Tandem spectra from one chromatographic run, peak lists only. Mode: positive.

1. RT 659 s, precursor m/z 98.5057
strong (>30%): 96.0019 86.9973 97.0043

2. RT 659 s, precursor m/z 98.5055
strong (>30%): 96.0024 86.9983 95.0056
medium (5-30%): 86.0005 90.9435

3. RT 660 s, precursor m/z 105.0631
strong (>30%): 105.0631
medium (5-30%): 79.0469 95.0399 77.0316 90.0136

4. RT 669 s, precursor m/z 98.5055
strong (>30%): 96.0018
medium (5-30%): 86.9975 87.9920 81.9307

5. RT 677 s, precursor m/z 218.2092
strong (>30%): 218.2056
medium (5-30%): 123.0125 138.0018 182.0828 180.9292 107.0790 198.1714 173.0869 90.9404 205.0803 212.0609 214.2000 81.0208 193.9647 194.9373 106.0737 181.1345 191.0271 193.0474

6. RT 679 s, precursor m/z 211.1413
strong (>30%): 211.1411
medium (5-30%): 86.0892 183.1440 98.0521
weak (<5%): 138.1242 138.1060 184.1465 194.1170 209.1207 113.1546 110.0521 169.0936 131.9252 165.9580 170.9402 154.0693 151.0318 84.9541 166.0779 166.1172 185.0140 108.9548 180.0138 155.1439 165.1243 197.1236 143.0569 165.1455

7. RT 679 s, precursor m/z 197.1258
strong (>30%): 197.1257 154.0686
medium (5-30%): 169.1312 98.0556
weak (<5%): 115.0825 96.0371 124.1076 179.0737 174.9696 181.0708 180.0991 147.1092 123.0285

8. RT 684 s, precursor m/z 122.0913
strong (>30%): 105.0637 122.0904
medium (5-30%): 79.0458 106.0659 80.0483
weak (<5%): 105.0275

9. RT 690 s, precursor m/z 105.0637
strong (>30%): 105.0631
medium (5-30%): 79.0468 103.0482

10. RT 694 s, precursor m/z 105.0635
strong (>30%): 105.0634
medium (5-30%): 79.0450 103.0452

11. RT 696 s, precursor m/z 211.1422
strong (>30%): 211.1413
medium (5-30%): 86.0900 98.0531 183.1488 194.1132
weak (<5%): 154.0673 189.0877 169.0890 87.0918 166.1105 100.0685 193.1547 135.1143 136.1253 155.0797 155.1173 140.1401 186.9307 91.9329

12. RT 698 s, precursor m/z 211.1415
strong (>30%): 211.1416
medium (5-30%): 86.0903
weak (<5%): 183.1409 195.0717 139.1253 154.0650 101.9397 127.0706

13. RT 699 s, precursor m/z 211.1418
strong (>30%): 211.1412
medium (5-30%): 86.0899 183.1491 154.0691 166.1328 98.0533 195.1089 155.0723 114.0845 184.1565 131.9269

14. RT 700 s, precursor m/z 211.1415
strong (>30%): 211.1425
medium (5-30%): 183.1454 86.0922 138.1201 98.0548 154.0708
weak (<5%): 151.0364 99.0665 86.0545 83.0797 161.9792 140.1364 115.0892 127.1071 152.0738 174.9702 125.0317 167.1234 171.9397

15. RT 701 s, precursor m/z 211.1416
strong (>30%): 211.1422
medium (5-30%): 86.0894 98.0573
weak (<5%): 137.0649 167.1465 166.0809 185.1055 114.0845 112.0805 116.9609 151.1454 183.1462

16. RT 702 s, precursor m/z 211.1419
strong (>30%): 211.1410
medium (5-30%): 86.0898 98.0540 148.1052
weak (<5%): 131.0793 181.0943 131.9207 155.1406 114.0869 138.1209 134.0852 147.9443

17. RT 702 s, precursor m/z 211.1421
strong (>30%): 211.1436
medium (5-30%): 86.0857 98.0573 154.0742 98.0350 168.0753 107.0789
weak (<5%): 183.1395 114.0813 138.1220

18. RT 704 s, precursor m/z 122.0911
strong (>30%): 105.0631 122.0924
medium (5-30%): 103.0484 106.0667 79.0475 77.0264
weak (<5%): 97.9942

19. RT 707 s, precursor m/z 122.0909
strong (>30%): 105.0631 122.0908
medium (5-30%): 106.0645
weak (<5%): 106.0335

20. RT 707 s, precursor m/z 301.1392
strong (>30%): 301.1407
medium (5-30%): 160.0929 254.2446 299.3512 101.1001 149.0193 239.8814 254.1879 258.1348

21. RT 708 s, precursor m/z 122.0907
strong (>30%): 105.0633 122.0892
medium (5-30%): 83.0548
weak (<5%): 79.0465

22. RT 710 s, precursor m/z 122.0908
strong (>30%): 105.0635 122.0913
medium (5-30%): 106.0662 103.0458
weak (<5%): 79.0438

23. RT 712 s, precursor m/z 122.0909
strong (>30%): 105.0637
medium (5-30%): 79.0467 122.0901 106.0676

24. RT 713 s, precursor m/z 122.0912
strong (>30%): 105.0630
medium (5-30%): 122.0925 106.0690

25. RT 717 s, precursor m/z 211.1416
strong (>30%): 211.1434
medium (5-30%): 86.0897 138.1497 99.0591 114.0857
weak (<5%): 98.0504 155.1466

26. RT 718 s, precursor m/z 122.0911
strong (>30%): 105.0627
medium (5-30%): 122.0918 79.0431

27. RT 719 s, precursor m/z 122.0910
strong (>30%): 105.0625
medium (5-30%): 103.0810 92.0498 106.9335 98.9335
weak (<5%): 106.0633

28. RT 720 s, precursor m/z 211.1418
strong (>30%): 211.1425
medium (5-30%): 86.0903 114.0859 183.1452
weak (<5%): 162.9529 109.0644 185.1576

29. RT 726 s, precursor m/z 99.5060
strong (>30%): 97.0035
medium (5-30%): 97.0246 86.9968 90.9428

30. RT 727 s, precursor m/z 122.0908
strong (>30%): 105.0635
medium (5-30%): 122.0890 106.0653 79.0461 114.9728 119.0165 118.9555

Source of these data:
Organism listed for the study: Homo sapiens
Acquired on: maXis
Run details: method: C18 reverse phase, positive ESI, maXis Impact HD; strain: Staphylococcus epidermidis NIHLM008; material: culture supernatant; setting: aerobic; medium: tryptic soy broth; extract: SPE, 100% methanol elution
Data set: HMP cultures full set
Keywords: bacteria, cultures, gut
